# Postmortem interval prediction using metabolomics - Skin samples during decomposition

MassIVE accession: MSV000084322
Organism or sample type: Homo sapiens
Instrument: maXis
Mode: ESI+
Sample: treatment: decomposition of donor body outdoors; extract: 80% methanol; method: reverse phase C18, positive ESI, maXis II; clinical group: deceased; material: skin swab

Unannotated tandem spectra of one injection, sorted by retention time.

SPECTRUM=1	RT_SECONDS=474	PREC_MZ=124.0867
#Peak m/z, rel. int. [%]
123.0916, 9.1
124.0437, 5.7
124.0662, 16.4
124.0878, 100.0
//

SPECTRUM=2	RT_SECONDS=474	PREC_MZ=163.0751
#Peak m/z, rel. int. [%]
105.0215, 86.9
105.0405, 100.0
//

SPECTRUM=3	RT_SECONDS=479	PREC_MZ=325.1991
#Peak m/z, rel. int. [%]
96.0865, 6.3
111.1265, 4.0
119.0729, 6.7
127.1183, 4.6
137.1355, 4.6
141.1603, 6.3
153.0884, 4.8
163.1156, 3.8
165.1305, 9.1
167.1658, 1.6
169.1636, 3.6
177.1121, 5.0
177.1528, 4.1
183.1745, 4.8
190.1743, 2.0
191.1689, 4.9
193.0387, 5.9
193.1861, 5.6
213.1853, 4.5
238.1536, 5.6
265.2549, 13.5
273.1483, 6.3
279.2364, 2.9
283.2373, 2.9
283.2562, 3.7
290.2594, 3.6
305.2513, 5.1
322.0880, 2.5
323.1442, 3.8
323.2093, 11.3
323.2983, 32.7
325.1945, 100.0
//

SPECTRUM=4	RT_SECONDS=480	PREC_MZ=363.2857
#Peak m/z, rel. int. [%]
107.0648, 6.7
164.0833, 6.1
165.0727, 3.3
187.1440, 3.0
201.1144, 4.1
212.1958, 1.6
227.1778, 1.7
243.0958, 1.9
273.2310, 3.0
277.2195, 13.0
290.1151, 1.2
290.2674, 3.4
307.2034, 4.8
327.2413, 6.3
328.1508, 1.1
348.2932, 1.8
361.2317, 4.6
361.2715, 9.3
363.2850, 100.0
//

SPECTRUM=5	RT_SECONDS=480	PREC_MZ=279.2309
#Peak m/z, rel. int. [%]
85.0610, 40.5
91.0471, 39.7
95.0782, 100.0
113.0932, 47.9
133.1098, 43.0
137.0892, 46.3
141.0512, 43.8
145.1038, 44.6
147.1129, 40.5
151.1156, 62.0
151.1514, 50.4
191.1838, 28.9
197.1094, 28.9
203.1711, 56.2
223.1639, 25.6
243.2043, 32.2
245.2284, 32.2
262.2123, 44.6
263.1720, 31.4
277.1925, 33.1
277.2358, 43.0
//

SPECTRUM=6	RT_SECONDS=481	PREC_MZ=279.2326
#Peak m/z, rel. int. [%]
95.0773, 75.7
107.0837, 100.0
109.0900, 77.0
111.0827, 89.2
119.0804, 50.0
121.0957, 63.5
151.1544, 45.9
163.1556, 68.9
165.8401, 48.6
169.1174, 74.3
181.1387, 58.1
209.1501, 90.6
217.1478, 71.6
223.1731, 66.2
245.2230, 56.8
260.2069, 37.8
261.2023, 45.9
263.1971, 87.9
//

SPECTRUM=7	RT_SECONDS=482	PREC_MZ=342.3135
#Peak m/z, rel. int. [%]
97.0571, 3.4
97.0666, 4.7
105.0289, 7.8
107.0886, 3.6
109.1026, 3.5
110.1082, 4.6
111.1160, 9.1
121.0738, 7.9
121.1031, 11.0
125.0878, 4.9
133.1028, 5.4
135.1165, 9.1
139.1075, 6.3
149.1263, 8.1
163.0134, 3.4
163.0764, 100.0
164.0824, 9.4
165.1436, 3.6
179.1753, 5.3
185.1002, 5.4
207.0094, 5.6
228.2207, 3.6
247.2471, 26.8
248.2388, 5.4
265.1878, 8.7
265.2537, 67.9
266.2531, 8.4
284.2712, 5.3
305.2295, 3.4
323.2485, 5.0
323.2964, 11.0
323.3371, 8.2
324.3086, 8.6
325.3135, 8.9
340.0225, 3.2
340.3864, 6.4
//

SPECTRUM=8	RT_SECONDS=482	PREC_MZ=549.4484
#Peak m/z, rel. int. [%]
95.0469, 37.9
99.0799, 28.6
123.1185, 41.0
125.1296, 34.4
153.1195, 29.5
161.1414, 28.6
165.1291, 31.3
166.9671, 37.9
167.1098, 30.4
175.1315, 34.8
177.0728, 30.0
182.1385, 28.6
189.1115, 35.7
195.0993, 31.7
219.2087, 30.0
237.2207, 28.2
248.1293, 32.6
251.2004, 38.3
272.1743, 34.4
275.2042, 29.1
277.1982, 27.3
277.2251, 100.0
282.0646, 28.6
282.1394, 27.8
295.1445, 27.8
295.2330, 96.5
307.2188, 33.9
319.1211, 27.8
321.2043, 27.8
337.0429, 28.6
337.1126, 35.7
377.3494, 78.0
547.2304, 27.3
547.3032, 44.0
547.3737, 77.5
547.4863, 26.9
//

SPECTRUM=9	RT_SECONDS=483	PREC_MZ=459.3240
#Peak m/z, rel. int. [%]
83.0803, 4.1
85.1103, 4.9
113.0944, 4.4
119.0878, 4.0
133.1031, 4.6
140.1067, 3.0
161.1320, 3.1
180.1211, 4.1
181.0889, 4.7
187.1492, 3.5
232.1225, 5.5
247.1255, 3.3
248.7499, 3.8
260.1813, 3.6
269.2281, 4.4
275.1696, 3.1
279.1939, 4.4
285.2400, 4.3
287.1517, 2.9
294.2288, 2.7
296.1470, 3.3
303.2421, 6.5
317.2839, 3.4
327.2138, 3.2
351.3158, 2.7
362.0895, 4.4
429.2754, 3.3
432.3321, 3.1
433.3568, 3.1
439.4042, 3.1
441.4367, 3.2
443.2823, 2.9
444.3120, 3.0
451.3108, 2.5
457.2865, 3.0
459.3221, 100.0
//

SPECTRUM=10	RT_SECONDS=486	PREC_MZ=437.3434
#Peak m/z, rel. int. [%]
139.1126, 9.1
151.1233, 8.1
153.0800, 4.7
154.1065, 9.9
154.1238, 20.5
167.0721, 3.6
177.1095, 4.4
177.1659, 5.8
187.0010, 7.8
193.1122, 8.5
195.1359, 9.0
196.1717, 8.1
199.1429, 8.4
211.2045, 5.0
215.1400, 5.9
221.1649, 6.7
224.1936, 7.1
227.1512, 6.8
232.1096, 4.6
237.1716, 6.4
249.1708, 7.0
255.2128, 5.3
256.1833, 7.3
266.2500, 6.7
306.2865, 7.3
337.2162, 6.2
399.1873, 10.9
400.9471, 3.8
417.2697, 5.8
419.3493, 5.9
419.3696, 6.1
421.2453, 5.6
435.3351, 6.2
437.3450, 100.0
//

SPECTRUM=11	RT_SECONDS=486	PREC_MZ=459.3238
#Peak m/z, rel. int. [%]
97.0602, 14.9
137.1140, 10.7
166.0862, 7.8
175.1316, 10.7
201.1113, 16.3
211.1649, 7.4
215.1786, 9.7
217.1088, 6.8
221.1849, 6.2
233.1331, 11.1
233.1646, 7.8
234.1827, 6.4
243.2045, 12.5
246.2034, 10.9
249.1863, 14.1
301.2068, 10.9
306.1834, 17.1
329.1902, 9.1
332.1981, 7.8
356.2829, 11.7
401.2722, 11.5
411.3741, 11.5
416.2417, 11.9
423.3728, 9.1
430.2962, 7.0
438.4111, 11.7
439.1899, 7.0
439.3321, 9.7
439.3688, 25.8
441.3788, 8.7
443.3491, 9.3
456.4028, 9.5
456.4411, 9.1
457.2768, 18.5
457.3661, 26.6
459.3261, 100.0
//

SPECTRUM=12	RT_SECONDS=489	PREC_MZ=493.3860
#Peak m/z, rel. int. [%]
109.0977, 16.8
119.0894, 18.6
139.0786, 24.0
151.0770, 19.7
155.1161, 31.2
181.0992, 21.5
183.1016, 15.1
184.0972, 17.6
191.1263, 17.6
196.1706, 17.6
197.1122, 15.8
210.1259, 16.1
227.1286, 30.5
235.1856, 16.5
277.2218, 33.0
280.1682, 16.1
283.1910, 20.1
289.2007, 17.9
303.2218, 18.6
323.3003, 20.4
332.2650, 16.5
337.1936, 16.1
396.3066, 15.4
401.3317, 18.3
402.3022, 23.3
458.3863, 16.8
475.3512, 41.2
475.3911, 20.8
476.3754, 17.6
479.4016, 16.8
490.3582, 21.9
490.3945, 50.9
491.3378, 21.9
491.3708, 47.7
491.4337, 18.6
493.3845, 100.0
//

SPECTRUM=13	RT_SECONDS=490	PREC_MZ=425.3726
#Peak m/z, rel. int. [%]
95.0799, 39.8
105.0720, 23.6
111.1071, 20.8
114.0498, 27.5
121.1035, 18.3
123.1175, 22.2
124.1221, 18.0
136.1213, 18.3
161.1321, 36.3
173.1047, 22.2
177.1520, 22.9
180.9881, 76.8
206.1848, 18.0
207.1689, 19.4
217.1866, 28.5
218.1889, 21.1
221.1929, 21.1
229.1894, 20.4
231.1949, 19.0
237.0608, 18.0
243.2160, 35.2
245.2234, 79.6
259.1826, 17.6
269.1620, 21.5
271.2432, 38.0
274.2478, 19.0
285.2350, 31.0
285.2591, 21.8
303.2316, 20.4
311.1436, 18.0
337.2257, 18.3
407.3704, 55.6
408.3727, 19.4
409.3342, 23.2
423.3470, 18.3
425.3667, 100.0
//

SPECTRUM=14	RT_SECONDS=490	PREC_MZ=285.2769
#Peak m/z, rel. int. [%]
89.0616, 16.4
97.0993, 13.4
103.0780, 12.6
108.0731, 13.6
129.0844, 14.1
141.0695, 11.6
163.1237, 10.6
163.1556, 10.4
173.1547, 32.6
213.1103, 7.1
241.1455, 8.1
266.2186, 9.1
285.2752, 100.0
//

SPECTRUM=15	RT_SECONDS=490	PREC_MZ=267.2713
#Peak m/z, rel. int. [%]
95.0652, 100.0
95.0835, 98.4
99.1196, 25.0
109.1027, 59.3
137.1415, 79.6
142.1174, 45.3
149.9845, 28.1
151.1530, 75.0
238.2287, 67.2
239.1449, 60.9
249.1332, 71.8
265.2698, 26.6
267.2675, 95.3
//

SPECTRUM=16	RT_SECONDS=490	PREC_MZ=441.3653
#Peak m/z, rel. int. [%]
135.1103, 13.1
142.1131, 17.4
159.1204, 19.2
177.1543, 14.9
185.1218, 21.6
193.1544, 14.2
199.1467, 19.9
203.1789, 14.2
209.1643, 24.5
217.1925, 16.7
233.0814, 17.4
235.1427, 12.1
249.1925, 3.9
264.2397, 16.3
268.2751, 19.9
297.2516, 8.2
321.2394, 16.7
323.2223, 8.9
358.2957, 17.0
361.1533, 6.0
366.3062, 12.8
405.3485, 12.4
421.3337, 16.0
422.3819, 23.0
423.3685, 11.7
424.3632, 11.3
438.3628, 14.9
439.3334, 42.2
439.3819, 16.0
441.3682, 100.0
//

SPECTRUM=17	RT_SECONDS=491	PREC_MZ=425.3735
#Peak m/z, rel. int. [%]
95.0854, 35.7
97.0408, 28.7
97.0698, 29.5
109.0966, 24.8
121.1022, 33.7
142.0995, 25.2
152.9906, 22.9
158.1165, 22.5
172.1325, 29.5
177.1592, 27.9
180.9953, 43.4
187.1515, 33.3
189.1667, 41.5
191.1686, 30.2
197.2312, 23.3
203.1804, 30.6
207.1737, 25.2
215.1761, 32.6
217.1723, 24.4
237.0454, 49.2
247.2162, 46.5
253.1652, 24.8
262.2277, 24.8
272.2408, 27.5
273.2606, 24.0
285.2521, 28.7
311.1163, 24.0
315.2380, 26.0
323.2715, 24.0
325.2928, 26.0
385.2776, 23.3
406.3221, 22.5
407.3754, 30.6
423.1750, 26.7
423.2708, 33.3
425.3709, 100.0
//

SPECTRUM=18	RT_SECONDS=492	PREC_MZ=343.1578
#Peak m/z, rel. int. [%]
95.0854, 10.0
105.0316, 11.7
106.0377, 2.6
107.0895, 11.2
147.1192, 10.0
157.0848, 9.6
163.0221, 14.5
163.0757, 100.0
164.0812, 8.6
164.0877, 11.4
189.0867, 10.3
242.1841, 9.1
275.2799, 12.4
276.2767, 9.1
285.2452, 12.1
293.2686, 11.2
325.3187, 16.8
341.1515, 16.8
341.2055, 12.4
341.2536, 7.9
341.2798, 8.2
341.3130, 7.2
341.3574, 9.3
//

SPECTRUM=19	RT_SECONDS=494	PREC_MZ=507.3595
#Peak m/z, rel. int. [%]
100.1098, 14.4
110.1104, 15.0
124.0671, 15.5
156.0686, 16.6
170.1159, 18.8
177.1004, 17.2
184.1311, 15.8
195.1448, 16.1
207.1434, 16.9
214.1749, 24.7
225.1862, 16.3
226.2180, 14.1
228.1592, 25.2
229.1402, 16.6
235.0951, 26.0
235.1292, 26.6
249.1320, 21.1
259.2192, 15.5
267.1482, 17.5
277.1970, 20.8
291.1902, 19.7
295.2160, 27.4
323.2789, 24.9
335.2206, 17.7
338.2758, 25.8
353.2362, 23.3
418.2788, 18.0
489.3575, 18.6
490.3404, 18.6
491.3212, 18.3
491.3523, 23.0
491.4307, 21.1
504.4178, 16.6
505.3290, 33.5
505.3749, 22.2
507.3593, 100.0
//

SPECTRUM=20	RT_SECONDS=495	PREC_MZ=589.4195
#Peak m/z, rel. int. [%]
93.0583, 11.9
93.0750, 12.5
123.0421, 14.9
136.1160, 14.1
154.0946, 12.5
158.1178, 12.9
161.1003, 11.4
164.1076, 10.8
171.0993, 10.4
174.1044, 11.4
186.1517, 14.7
189.1125, 29.9
193.1127, 11.9
207.1369, 27.0
207.1752, 11.7
225.1218, 11.2
245.1365, 12.1
259.2086, 11.5
277.2147, 100.0
278.1985, 13.1
278.2249, 16.4
279.2105, 13.5
280.1793, 11.2
289.1700, 32.5
290.1849, 22.5
291.1781, 15.1
295.2272, 56.3
296.2326, 17.6
300.2192, 11.9
306.2127, 16.8
307.1758, 15.7
330.2812, 10.6
337.1087, 11.5
587.4133, 12.9
587.4651, 12.7
587.5551, 10.6
//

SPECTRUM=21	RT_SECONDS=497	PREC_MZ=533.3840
#Peak m/z, rel. int. [%]
95.0829, 5.5
115.0742, 5.4
122.0946, 6.6
139.0263, 6.3
170.2004, 4.5
193.1610, 5.2
195.1021, 9.6
207.1147, 7.1
214.0903, 4.9
221.1507, 7.9
223.1674, 5.7
225.1811, 5.2
228.1541, 6.5
233.1842, 6.8
242.1703, 10.1
242.2110, 6.6
250.1478, 5.7
251.1304, 8.8
251.2123, 4.8
256.1910, 8.4
258.2169, 5.1
277.1927, 4.8
279.2172, 6.9
279.2490, 6.7
291.1694, 5.1
326.2031, 5.8
330.7910, 4.9
341.2393, 5.6
359.2955, 6.3
417.3906, 5.1
446.3699, 5.2
514.3956, 6.3
530.4379, 6.1
531.3589, 9.4
531.3973, 10.2
533.3809, 100.0
//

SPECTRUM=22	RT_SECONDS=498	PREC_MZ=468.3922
#Peak m/z, rel. int. [%]
81.0303, 5.4
110.0965, 3.9
168.1398, 100.0
169.1415, 22.0
171.1402, 5.5
173.1172, 7.9
185.1238, 7.3
186.1131, 5.3
186.1469, 25.7
187.1569, 5.5
189.1201, 6.7
215.1703, 3.9
260.2227, 11.2
261.1749, 6.8
265.2161, 3.4
265.2539, 5.3
273.2523, 3.6
295.2249, 7.5
297.2645, 4.2
301.1554, 3.8
310.2071, 4.9
319.2430, 3.2
326.2856, 3.1
347.2199, 7.7
349.2295, 4.3
352.1762, 4.6
399.3647, 3.6
422.3025, 2.7
449.3437, 4.9
450.4030, 27.5
451.3148, 3.6
451.4010, 10.7
452.3584, 5.5
465.3233, 4.3
466.2762, 8.0
466.3694, 10.8
//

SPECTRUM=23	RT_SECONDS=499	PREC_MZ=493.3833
#Peak m/z, rel. int. [%]
93.0609, 36.2
95.0840, 35.0
109.0900, 21.4
110.1058, 29.6
135.0972, 22.2
136.1233, 26.3
139.0808, 23.5
141.0983, 18.9
163.1197, 20.2
167.0734, 26.3
170.1676, 19.3
171.1065, 21.8
178.0904, 23.0
186.1354, 26.8
186.1758, 23.0
189.1232, 19.8
192.1102, 23.9
213.1404, 39.9
224.2032, 46.9
242.2119, 42.4
250.1503, 25.1
255.2016, 30.4
260.1774, 30.4
276.2534, 25.5
294.1492, 24.3
295.2075, 18.9
353.1904, 19.8
417.3186, 21.0
451.2695, 19.8
475.3219, 21.4
475.3772, 24.7
490.3771, 100.0
491.3593, 51.0
491.4147, 23.5
491.4617, 19.8
493.3760, 93.0
//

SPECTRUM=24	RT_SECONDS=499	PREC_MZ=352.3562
#Peak m/z, rel. int. [%]
88.1002, 2.1
114.0467, 3.8
128.1283, 3.5
139.1043, 3.4
166.1771, 3.5
169.1657, 4.7
171.1578, 2.5
181.1204, 3.7
184.1669, 2.1
189.1078, 3.2
226.2180, 3.6
233.1541, 3.6
240.2350, 3.4
243.2189, 3.2
244.2138, 2.6
252.2733, 2.2
279.2196, 3.4
282.2753, 0.8
312.8072, 1.1
333.2665, 2.6
334.3101, 1.9
352.3549, 100.0
//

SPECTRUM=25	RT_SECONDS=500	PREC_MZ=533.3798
#Peak m/z, rel. int. [%]
93.0679, 6.3
113.0928, 5.4
136.0810, 6.9
139.1135, 5.9
177.1419, 7.6
183.1380, 7.5
203.1595, 6.5
204.1111, 6.3
207.1339, 5.9
221.1155, 5.8
224.1554, 6.4
233.1693, 5.4
233.1991, 6.4
235.0290, 5.4
242.2061, 6.6
251.1151, 7.5
251.1671, 7.3
251.1949, 9.2
251.2147, 24.6
253.1996, 8.0
256.1840, 6.0
265.2342, 8.0
269.2085, 7.8
280.2731, 6.3
288.2057, 6.1
296.2047, 6.0
307.2075, 6.8
336.2524, 6.9
397.3650, 6.1
436.2674, 7.0
519.2968, 5.7
530.3911, 7.9
531.3580, 8.9
531.3889, 13.2
531.4477, 5.5
533.3782, 100.0
//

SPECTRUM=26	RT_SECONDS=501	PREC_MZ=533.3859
#Peak m/z, rel. int. [%]
95.0827, 8.9
129.0607, 9.6
139.1032, 11.7
165.1082, 11.7
165.1299, 7.9
167.0680, 8.4
173.1480, 12.1
181.0791, 8.9
195.1086, 9.4
224.1981, 10.7
233.2037, 15.0
237.2247, 10.6
240.1574, 13.1
251.1261, 21.7
251.2085, 22.0
252.2101, 13.2
254.1784, 8.8
254.2186, 7.8
277.2143, 9.8
279.2244, 8.1
297.2223, 8.6
303.1847, 20.5
330.2316, 11.4
353.1168, 7.6
373.2285, 10.7
373.2549, 10.9
381.2677, 7.8
386.2314, 8.4
391.2785, 20.7
392.2622, 10.7
464.2418, 11.6
530.4309, 10.2
531.3226, 15.4
531.3690, 30.2
531.3917, 35.9
533.3824, 100.0
//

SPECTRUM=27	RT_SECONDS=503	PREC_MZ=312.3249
#Peak m/z, rel. int. [%]
111.0387, 7.7
125.0976, 12.0
149.0592, 13.8
149.0892, 10.7
155.0994, 15.3
166.1067, 10.5
166.1292, 20.7
167.1398, 13.3
172.1626, 3.1
195.1294, 10.5
209.1112, 3.1
267.1429, 15.3
270.2096, 21.7
271.2632, 14.8
275.2740, 12.5
276.9933, 6.1
279.2211, 8.2
293.1823, 15.6
293.2106, 37.3
293.2389, 17.7
295.2248, 9.7
310.1945, 10.7
312.3287, 100.0
//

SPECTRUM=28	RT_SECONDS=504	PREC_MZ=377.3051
#Peak m/z, rel. int. [%]
97.1066, 18.8
162.0973, 19.2
177.1349, 17.8
236.2114, 18.8
277.2562, 13.4
288.1942, 9.2
343.1967, 11.3
358.8643, 3.8
375.2468, 34.3
375.2767, 26.0
375.3418, 12.3
377.3076, 100.0
//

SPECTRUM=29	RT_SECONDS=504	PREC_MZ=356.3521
#Peak m/z, rel. int. [%]
111.1084, 24.0
211.2099, 52.8
213.1823, 26.0
221.2332, 28.1
263.2372, 100.0
264.1913, 39.0
265.2461, 43.8
280.2424, 32.9
280.2803, 21.2
283.2778, 21.9
300.2802, 28.8
308.1991, 21.9
322.3033, 42.5
337.3122, 23.3
338.3410, 32.2
339.2986, 34.3
339.3628, 20.5
354.2546, 11.0
354.2892, 19.2
//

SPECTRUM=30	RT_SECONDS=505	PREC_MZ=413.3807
#Peak m/z, rel. int. [%]
85.1128, 13.6
130.0436, 16.5
145.1018, 13.3
161.0954, 20.6
161.1355, 43.8
163.1438, 31.1
171.1218, 15.6
173.1339, 19.4
190.1617, 15.2
191.1498, 13.3
192.1470, 16.2
194.1516, 12.7
199.1364, 35.5
199.1558, 17.5
200.1341, 25.4
200.1592, 16.5
204.1516, 17.1
213.1602, 29.2
215.1780, 14.6
217.1613, 15.9
219.1726, 13.0
229.2045, 12.7
230.2067, 14.0
255.2115, 29.8
285.2677, 16.5
299.2039, 16.5
311.2699, 23.5
355.3463, 14.3
377.1834, 16.2
395.3167, 23.5
395.3435, 31.1
395.3768, 36.8
396.3458, 19.0
396.3795, 18.7
411.3194, 54.3
411.3723, 100.0
//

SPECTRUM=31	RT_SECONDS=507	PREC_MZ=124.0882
#Peak m/z, rel. int. [%]
123.0890, 19.1
124.0831, 100.0
//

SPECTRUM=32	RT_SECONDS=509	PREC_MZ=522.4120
#Peak m/z, rel. int. [%]
105.0738, 18.8
107.0489, 23.9
128.0795, 25.9
128.1081, 89.5
129.1091, 19.6
133.1019, 31.8
139.1059, 36.1
149.0604, 20.5
153.0906, 17.6
154.1241, 17.3
161.0914, 17.0
161.1289, 17.6
165.1233, 25.3
182.1526, 17.3
182.1756, 29.0
189.1155, 20.2
210.1831, 100.0
224.1750, 22.2
224.2006, 27.8
227.1218, 22.7
228.1919, 71.3
229.2048, 20.7
241.1457, 21.6
242.2054, 23.9
253.1543, 21.9
260.2221, 21.6
277.2112, 73.9
295.2163, 64.2
296.2168, 28.7
296.2368, 28.1
421.8710, 17.9
423.3017, 33.0
506.4135, 20.7
519.4189, 41.2
520.3726, 18.2
520.4113, 29.5
//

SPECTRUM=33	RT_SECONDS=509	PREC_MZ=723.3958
#Peak m/z, rel. int. [%]
151.0703, 4.8
166.1183, 5.6
172.1443, 4.6
173.0659, 4.9
213.1130, 5.5
225.1148, 4.5
227.1303, 7.2
228.1464, 4.3
243.1345, 5.3
314.2742, 7.9
339.2770, 6.2
339.3012, 5.2
367.2054, 4.5
396.2964, 5.1
427.3107, 6.2
437.2696, 4.5
439.2623, 8.5
447.2860, 5.3
466.1713, 4.7
483.3321, 4.8
499.1257, 11.6
521.2680, 5.5
537.1693, 4.9
556.2153, 6.0
611.2562, 15.1
667.2838, 5.4
667.3407, 4.7
668.3405, 10.0
669.3394, 5.0
704.5553, 5.4
720.4231, 5.4
720.5245, 10.6
721.3680, 5.7
721.4916, 17.6
721.5447, 4.5
723.3893, 100.0
//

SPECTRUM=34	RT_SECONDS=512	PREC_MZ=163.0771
#Peak m/z, rel. int. [%]
105.0256, 23.5
163.0737, 100.0
//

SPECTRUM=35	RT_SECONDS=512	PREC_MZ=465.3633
#Peak m/z, rel. int. [%]
95.0827, 11.7
126.1217, 9.0
127.0866, 11.0
155.1041, 8.1
163.1044, 11.7
163.1481, 8.0
168.1364, 4.9
179.1460, 6.3
185.1358, 9.3
195.1413, 8.0
204.1582, 5.4
227.0678, 8.0
236.2033, 7.3
238.1859, 10.2
259.2030, 5.9
265.1978, 8.5
277.1985, 9.2
285.1129, 8.8
338.1520, 5.9
345.3144, 4.1
346.3167, 6.5
365.2813, 11.7
365.3588, 9.0
389.3759, 12.9
393.1068, 8.3
405.2358, 4.1
423.3035, 4.8
427.3656, 4.9
435.4171, 5.3
445.3537, 5.9
447.3816, 8.5
448.3723, 5.3
449.3594, 5.6
463.2966, 6.8
463.3728, 24.5
465.3602, 100.0
//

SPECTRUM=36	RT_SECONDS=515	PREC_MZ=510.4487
#Peak m/z, rel. int. [%]
85.0955, 10.2
91.0567, 7.0
114.0908, 5.6
125.0913, 7.2
128.1158, 8.6
140.1161, 6.6
143.1090, 5.4
155.1085, 7.9
175.0978, 6.4
185.1137, 11.0
193.1156, 5.1
196.1608, 8.2
209.1065, 6.6
210.1837, 100.0
228.1519, 12.2
228.1986, 46.5
229.1455, 8.2
229.1977, 15.7
230.1893, 6.8
235.1663, 6.4
246.2117, 44.5
247.1905, 6.6
283.2158, 6.4
323.3084, 5.0
351.2657, 5.6
382.3189, 10.1
408.3265, 5.1
413.2997, 5.6
438.3195, 5.4
469.3761, 4.8
492.4490, 24.5
493.4139, 9.9
494.3739, 5.1
508.3578, 6.0
508.4207, 15.4
510.4433, 74.0
//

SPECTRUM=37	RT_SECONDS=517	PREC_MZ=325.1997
#Peak m/z, rel. int. [%]
136.9757, 7.5
179.1440, 9.3
180.1346, 7.0
208.1288, 9.3
211.0199, 9.0
278.2169, 8.2
280.0170, 3.2
305.2201, 6.6
307.2007, 5.4
309.2116, 7.0
310.2036, 12.2
323.2309, 9.3
323.3126, 13.8
325.2020, 100.0
//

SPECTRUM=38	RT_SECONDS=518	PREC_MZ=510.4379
#Peak m/z, rel. int. [%]
95.0880, 12.3
114.0897, 9.2
127.0753, 10.1
129.1354, 7.8
138.1059, 9.5
168.1615, 10.9
175.1236, 10.4
175.1380, 9.0
176.1344, 10.9
191.0849, 7.9
200.1368, 14.5
201.1257, 7.8
210.1888, 96.4
211.1864, 20.1
215.1288, 9.0
221.1140, 8.4
227.1294, 15.6
227.1716, 11.5
227.8950, 8.1
228.1977, 74.9
229.1960, 18.2
233.2362, 10.0
246.1187, 10.7
246.2050, 100.0
247.2081, 12.0
247.2443, 9.5
256.1774, 13.4
342.3256, 7.9
361.3403, 10.0
432.2983, 8.1
438.3609, 10.9
492.4360, 22.9
493.4417, 21.2
507.4265, 9.7
508.3810, 12.3
508.4464, 12.9
//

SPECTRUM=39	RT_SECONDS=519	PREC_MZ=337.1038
#Peak m/z, rel. int. [%]
96.0852, 2.5
100.0726, 2.4
123.0144, 2.1
125.0962, 2.8
135.1245, 2.9
207.1316, 2.4
249.2178, 2.3
254.2496, 2.4
269.0592, 2.3
321.3225, 3.1
322.3158, 2.5
335.1838, 7.5
335.2866, 1.5
337.1040, 100.0
//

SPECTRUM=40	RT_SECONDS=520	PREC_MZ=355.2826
#Peak m/z, rel. int. [%]
122.1037, 20.9
166.0955, 9.4
279.2123, 11.8
284.2914, 20.3
285.3032, 8.9
312.1156, 11.2
326.3412, 18.6
330.3332, 10.9
355.2812, 100.0
//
